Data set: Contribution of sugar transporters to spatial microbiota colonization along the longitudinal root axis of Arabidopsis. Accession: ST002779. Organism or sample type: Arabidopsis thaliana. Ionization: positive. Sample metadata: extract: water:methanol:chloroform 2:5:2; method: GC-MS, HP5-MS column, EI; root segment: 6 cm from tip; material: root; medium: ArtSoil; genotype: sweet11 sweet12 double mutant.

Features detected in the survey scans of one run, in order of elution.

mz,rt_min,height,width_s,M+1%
250.0,11.23,1.3e3,2,-
101.0,11.24,2.3e3,2,-
117.0,11.24,5.0e3,3,-
306.1,11.24,3.1e3,2,31
189.0,11.24,2.3e3,2,-
163.0,11.24,1.8e3,2,-
70.0,11.24,1.8e3,4,-
101.9,11.24,1.2e3,4,-
118.9,11.24,1.2e3,4,-
349.1,11.24,1.2e3,2,37
188.1,11.25,8.3e3,1,-
202.0,11.25,8.0e3,2,22
74.1,11.25,6.1e3,4,-
216.1,11.25,3.6e3,2,-
142.0,11.25,2.1e3,2,-
334.1,11.25,1.9e3,2,36
292.0,11.25,1.8e3,2,-
190.0,11.25,1.4e3,2,-
244.9,11.25,1.3e3,2,-
172.0,11.25,1.6e3,3,-
221.0,11.25,1.3e3,2,-
72.1,11.26,2.6e3,4,-
121.5,11.27,2.9e3,2,-
154.0,11.27,2.1e3,2,-
83.0,11.27,2.1e3,3,-
214.0,11.27,1.5e3,2,-
94.0,11.27,1.4e3,2,-
112.0,11.27,1.2e3,2,-
140.0,11.27,2.5e3,2,-
121.9,11.27,2.4e3,1,-
124.0,11.27,1.3e3,2,-
150.0,11.27,1.2e3,4,-
61.0,11.28,3.9e3,2,-
96.0,11.28,5.3e3,2,-
237.0,11.28,2.6e3,2,-
171.0,11.28,2.3e3,2,-
254.0,11.28,1.2e3,2,-
84.1,11.28,8.6e3,1,-
283.1,11.28,2.4e3,2,26
82.0,11.28,2.1e3,2,-
186.0,11.28,1.8e3,2,-
276.1,11.28,1.5e3,2,-
224.0,11.29,1.6e3,2,-
198.0,11.29,1.4e3,2,-
297.1,11.29,2.1e3,2,31
232.1,11.32,2.2e3,2,-
102.0,11.32,1.5e3,2,-
219.0,11.32,1.4e3,2,-
100.0,11.33,6.6e3,2,-
130.0,11.33,6.0e3,2,-
146.1,11.33,3.8e3,2,-
144.7,11.33,2.8e3,2,-
216.1,11.33,7.6e3,2,-
246.1,11.33,7.2e3,2,-
143.0,11.33,6.9e3,2,-
133.0,11.33,5.6e3,2,-
142.0,11.33,5.5e3,2,-
172.1,11.33,5.4e3,2,-
144.2,11.33,2.5e3,2,-
221.0,11.33,2.2e3,2,-
247.1,11.33,2.2e3,2,-
214.0,11.33,2.1e3,2,-
101.0,11.33,2.0e3,2,-
87.0,11.33,1.9e3,2,-
140.0,11.33,1.8e3,2,-
114.0,11.33,1.8e3,2,-
68.0,11.33,1.7e3,2,-
128.0,11.33,1.5e3,2,-
218.0,11.33,1.2e3,2,-
85.1,11.34,3.6e3,2,-
71.1,11.34,3.7e3,2,-
299.0,11.36,1.8e3,2,31
144.0,11.38,3.3e3,2,-
81.0,11.38,1.6e3,2,-
129.0,11.39,2.9e3,2,-
110.0,11.39,2.0e3,3,-
252.0,11.39,1.7e3,2,-
145.0,11.39,1.5e3,2,-
139.1,11.39,9.0e3,2,18
109.1,11.39,7.0e3,2,-
216.1,11.39,6.0e3,2,-
132.0,11.39,5.9e3,2,-
215.1,11.39,4.6e3,2,-
217.1,11.39,4.2e3,2,25
201.1,11.39,2.8e3,2,-
87.0,11.39,2.5e3,2,-
121.0,11.39,1.4e3,2,-
89.0,11.39,1.3e3,3,-
96.0,11.39,3.7e3,2,-
95.0,11.39,3.4e3,2,-
72.0,11.39,2.7e3,3,-
116.0,11.39,2.5e3,2,-
257.1,11.39,1.8e3,2,-
228.1,11.39,1.8e3,1,-
172.0,11.39,1.6e3,2,-
185.0,11.39,1.5e3,3,-
101.0,11.39,1.5e3,3,-
171.0,11.40,5.5e3,2,-
100.0,11.40,2.7e3,3,-
199.0,11.40,2.3e3,2,-
329.0,11.40,1.8e3,2,29
206.0,11.41,1.7e3,1,-
146.1,11.43,2.1e3,1,-
186.0,11.44,1.2e3,2,-
134.9,11.45,1.2e3,6,-
107.0,11.46,2.3e3,38,-
221.0,11.46,3.1e3,2,25
247.1,11.47,1.4e3,2,-
243.1,11.47,2.8e3,2,-
120.0,11.47,3.2e3,2,-
327.1,11.51,2.2e3,2,-
211.0,11.51,2.0e3,2,-
447.1,11.53,1.8e3,2,41
205.0,11.53,1.8e3,2,25
292.1,11.54,2.8e3,2,28
84.0,11.54,2.1e3,3,-
220.0,11.54,1.2e3,2,-
143.0,11.54,1.2e3,3,-
217.0,11.54,1.7e3,2,-
317.1,11.54,1.6e3,2,29
160.0,11.54,1.3e3,2,-
83.1,11.55,3.8e3,2,-
231.1,11.55,2.3e3,2,-
201.1,11.55,1.4e3,2,-
191.0,11.56,3.4e3,3,-
232.0,11.57,1.6e3,2,-
220.0,11.60,6.4e3,2,-
218.1,11.60,5.6e3,2,-
243.2,11.61,4.7e3,2,28
100.0,11.61,1.5e3,3,-
281.0,11.62,4.2e3,2,30
267.0,11.62,3.3e3,2,27
295.1,11.63,7.9e3,2,32
341.0,11.63,6.4e3,1,32
324.9,11.63,2.1e3,2,34
355.1,11.63,5.5e3,2,36
219.1,11.64,2.7e3,2,-
215.0,11.65,1.5e3,2,-
83.1,11.66,3.4e3,2,-
143.0,11.66,1.5e3,4,-
159.0,11.66,2.5e3,2,-
243.0,11.68,1.5e3,2,-
244.0,11.68,2.0e3,2,-
220.0,11.69,1.9e3,2,-
362.1,11.69,1.2e3,1,-
292.1,11.69,3.5e3,2,28
205.0,11.69,1.9e3,2,-
102.0,11.70,1.2e3,3,-
204.0,11.70,3.5e3,2,-
116.0,11.72,1.5e3,3,-
383.1,11.73,3.5e3,2,32
363.1,11.73,1.4e3,2,36
83.1,11.73,2.4e3,2,-
201.1,11.74,1.7e3,2,-
146.1,11.74,1.8e3,2,-
247.0,11.75,1.2e3,2,-
156.0,11.76,1.3e3,3,-
129.0,11.76,2.8e3,3,-
198.0,11.76,1.6e3,2,-
257.1,11.76,1.5e3,1,-
155.0,11.76,1.2e3,2,-
110.0,11.79,4.9e3,2,-
243.0,11.79,1.5e3,2,-
82.0,11.79,1.3e3,2,-
130.0,11.79,9.1e3,3,-
70.0,11.79,4.9e3,2,-
184.0,11.79,4.5e3,2,-
224.0,11.79,3.8e3,2,24
437.1,11.79,1.4e3,1,30
259.0,11.79,1.2e3,2,-
221.0,11.79,1.3e3,3,-
100.0,11.80,2.1e3,4,-
71.0,11.80,1.8e3,3,-
65.0,11.80,1.2e3,2,-
132.0,11.80,5.8e3,2,-
299.0,11.80,3.1e3,2,29
146.1,11.80,5.7e3,2,-
103.0,11.80,5.4e3,3,-
105.0,11.80,5.2e3,2,-
134.0,11.80,4.9e3,38,-
116.0,11.80,2.5e3,2,-
118.0,11.80,2.0e3,2,-
114.0,11.80,1.7e3,2,-
250.1,11.81,8.0e3,2,23
91.0,11.81,7.1e3,2,-
84.0,11.81,5.4e3,2,-
102.0,11.81,3.2e3,2,-
104.0,11.81,3.2e3,2,-
115.0,11.81,2.4e3,3,-
159.0,11.81,2.1e3,2,-
144.0,11.81,2.1e3,2,-
85.0,11.81,1.4e3,3,-
92.0,11.81,1.3e3,2,-
205.0,11.81,1.2e3,2,-
153.0,11.82,2.4e3,2,-
83.0,11.82,2.0e3,2,-
187.0,11.82,1.5e3,2,21
71.1,11.88,5.1e3,2,-
85.0,11.88,3.6e3,2,-
113.0,11.88,1.3e3,3,-
99.1,11.89,1.8e3,2,-
146.1,11.91,1.7e3,3,-
176.9,11.92,1.3e3,2,-
116.0,11.93,4.7e3,2,-
307.1,11.93,2.0e3,2,-
143.0,11.93,1.8e3,3,-
117.0,11.94,5.8e3,3,-
71.1,11.94,4.5e3,2,-
234.1,11.94,3.2e3,2,28
118.0,11.94,1.7e3,3,-
206.0,11.94,1.5e3,2,-
231.0,11.94,1.5e3,2,23
100.9,11.94,1.3e3,8,-
306.1,11.94,6.5e3,2,-
205.1,11.94,5.2e3,2,-
217.1,11.95,6.0e3,2,-
218.1,11.95,3.0e3,2,-
373.0,11.96,1.3e3,1,25
155.0,11.97,2.4e3,2,-
125.0,11.97,1.3e3,2,-
243.0,11.99,1.2e3,4,-
344.1,11.99,1.3e3,1,-
227.0,11.99,1.9e3,3,-
363.1,11.99,1.2e3,2,-
211.0,11.99,6.4e3,4,21
283.0,12.00,2.9e3,4,20
157.0,12.03,4.2e3,2,-
158.0,12.03,1.3e3,2,-
179.0,12.04,1.8e3,2,-
327.1,12.04,3.8e3,1,30
254.0,12.04,2.6e3,1,-
174.0,12.04,1.2e3,2,-
244.0,12.07,1.3e3,4,28
217.1,12.08,5.1e3,2,25
159.0,12.12,2.1e3,2,-
188.0,12.12,1.4e3,2,-
142.1,12.13,5.8e3,1,-
70.1,12.13,2.2e3,2,-
216.0,12.13,1.6e3,2,-
186.0,12.13,1.4e3,2,-
102.0,12.13,1.2e3,3,-
143.0,12.14,1.5e3,2,-
157.0,12.17,2.7e3,2,-
129.0,12.18,4.6e3,2,-
258.0,12.18,2.3e3,2,-
204.0,12.18,2.2e3,2,-
230.1,12.18,6.9e3,2,25
348.1,12.18,4.8e3,2,30
84.0,12.18,4.5e3,2,-
100.0,12.18,3.2e3,2,-
218.0,12.18,3.1e3,2,-
363.1,12.18,2.4e3,2,32
158.0,12.18,1.8e3,2,-
221.0,12.18,1.7e3,2,-
245.1,12.18,1.5e3,1,-
140.0,12.18,1.4e3,2,-
219.0,12.18,1.4e3,2,-
217.1,12.19,4.5e3,2,-
146.1,12.20,2.5e3,8,-
282.1,12.22,1.6e3,2,-
267.0,12.23,4.8e3,2,29
193.0,12.23,2.9e3,2,-
262.1,12.23,5.6e3,2,27
223.0,12.23,3.7e3,2,22
129.0,12.25,1.8e3,2,-
91.0,12.27,1.8e3,3,-
121.0,12.27,1.2e3,2,-
110.1,12.28,7.4e3,2,16
83.1,12.28,6.2e3,2,-
82.1,12.28,4.7e3,2,-
136.1,12.28,3.5e3,2,-
94.0,12.28,3.5e3,2,-
93.0,12.28,2.9e3,2,-
95.0,12.28,2.9e3,2,-
100.0,12.28,2.7e3,3,-
62.0,12.28,2.2e3,2,-
266.1,12.28,2.0e3,1,-
146.1,12.28,1.8e3,3,-
87.0,12.28,1.4e3,3,-
145.0,12.28,1.3e3,2,-
84.0,12.28,1.3e3,3,-
138.1,12.28,9.4e3,2,13
185.1,12.28,8.8e3,2,14
108.0,12.28,4.3e3,2,-
97.0,12.28,4.1e3,2,-
81.0,12.28,3.2e3,2,-
170.1,12.28,3.2e3,2,18
67.0,12.28,2.8e3,2,-
122.0,12.28,2.7e3,2,-
109.1,12.28,2.0e3,2,-
68.0,12.28,1.7e3,2,-
80.0,12.28,3.6e3,3,-
119.0,12.28,1.3e3,3,-
231.0,12.29,1.8e3,2,-
231.1,12.30,1.9e3,1,-
180.0,12.32,1.7e3,2,-
188.0,12.33,3.8e3,2,-
216.0,12.33,1.8e3,2,-
303.1,12.33,1.3e3,1,25
188.1,12.34,4.0e3,2,-
86.0,12.34,1.9e3,3,-
333.1,12.34,1.9e3,2,28
286.1,12.35,2.0e3,2,-
176.1,12.35,1.4e3,2,-
204.0,12.35,2.6e3,2,-
89.0,12.35,1.5e3,3,-
175.1,12.35,2.8e3,2,-
197.0,12.35,2.6e3,2,-
377.1,12.37,5.1e3,2,22
101.9,12.37,1.2e3,7,-
397.2,12.37,6.4e3,2,37
110.0,12.37,1.7e3,3,-
84.1,12.37,1.6e3,3,-
129.0,12.38,3.8e3,3,-
226.0,12.38,1.9e3,2,-
117.0,12.38,9.4e3,2,13
132.0,12.38,4.1e3,2,-
145.0,12.38,2.0e3,2,-
283.0,12.41,1.4e3,3,-
211.0,12.41,2.1e3,2,18
214.2,12.44,3.5e3,2,25
457.1,12.44,1.2e3,2,-
323.1,12.44,1.8e3,2,-
146.0,12.45,1.5e3,3,-
189.1,12.46,3.1e3,2,-
403.2,12.46,2.6e3,1,-
591.2,12.46,1.6e3,2,-
404.1,12.46,1.3e3,2,-
221.1,12.47,7.7e3,2,24
326.1,12.47,3.8e3,2,-
71.0,12.47,2.5e3,2,-
85.0,12.47,2.2e3,2,-
295.0,12.47,1.4e3,1,-
429.0,12.47,1.2e3,2,31
341.0,12.47,2.6e3,2,-
415.0,12.47,1.8e3,2,44
414.1,12.47,1.2e3,1,-
327.0,12.47,2.5e3,2,37
271.0,12.48,2.3e3,2,30
245.1,12.50,5.3e3,2,25
281.0,12.50,4.2e3,4,28
401.0,12.50,3.0e3,2,-
231.0,12.50,2.1e3,2,-
266.9,12.50,1.5e3,2,-
401.9,12.50,1.5e3,1,-
205.0,12.50,1.2e3,2,-
402.9,12.50,1.3e3,2,-
146.0,12.58,1.2e3,1,-
103.0,12.63,3.9e3,6,-
217.1,12.63,4.5e3,4,-
307.1,12.63,2.1e3,2,31
245.0,12.64,2.3e3,4,-
115.0,12.66,3.0e3,2,-
174.0,12.66,1.2e3,3,-
133.0,12.67,5.0e3,2,-
129.0,12.67,2.2e3,3,-
102.0,12.67,1.7e3,1,-
169.0,12.67,1.3e3,2,-
117.0,12.67,7.6e3,2,-
232.1,12.67,7.2e3,2,-
74.0,12.67,6.9e3,2,-
218.1,12.67,6.7e3,2,-
100.0,12.67,6.0e3,2,-
202.0,12.67,5.0e3,2,-
258.1,12.67,4.1e3,2,28
159.0,12.67,3.6e3,2,-
189.0,12.67,3.2e3,2,-
233.1,12.67,3.1e3,2,23
190.0,12.67,2.8e3,2,-
213.1,12.67,2.7e3,2,-
204.0,12.67,2.6e3,2,-
243.0,12.67,2.4e3,2,-
215.1,12.67,2.2e3,2,-
348.1,12.67,2.1e3,1,29
118.0,12.67,2.1e3,2,-
333.1,12.67,2.0e3,2,35
305.0,12.67,1.9e3,2,31
219.1,12.67,1.9e3,2,-
114.0,12.67,1.8e3,2,-
203.0,12.67,1.7e3,2,-
84.0,12.67,1.6e3,2,-
216.0,12.67,1.5e3,2,-
172.0,12.67,1.5e3,2,-
307.1,12.67,1.5e3,2,-
101.0,12.67,1.3e3,3,-
128.0,12.67,2.0e3,2,-
144.0,12.67,1.3e3,2,-
316.0,12.67,1.2e3,1,-
205.0,12.67,1.2e3,4,-
271.0,12.68,3.7e3,1,31
246.0,12.68,1.4e3,2,-
221.0,12.68,1.7e3,6,-
451.0,12.69,1.6e3,2,44
174.1,12.75,3.3e3,2,-
197.1,12.79,2.0e3,2,-
85.0,12.79,3.2e3,3,-
71.1,12.79,4.6e3,2,-
212.0,12.79,1.5e3,2,-
155.0,12.80,1.4e3,2,-
113.0,12.80,1.3e3,3,-
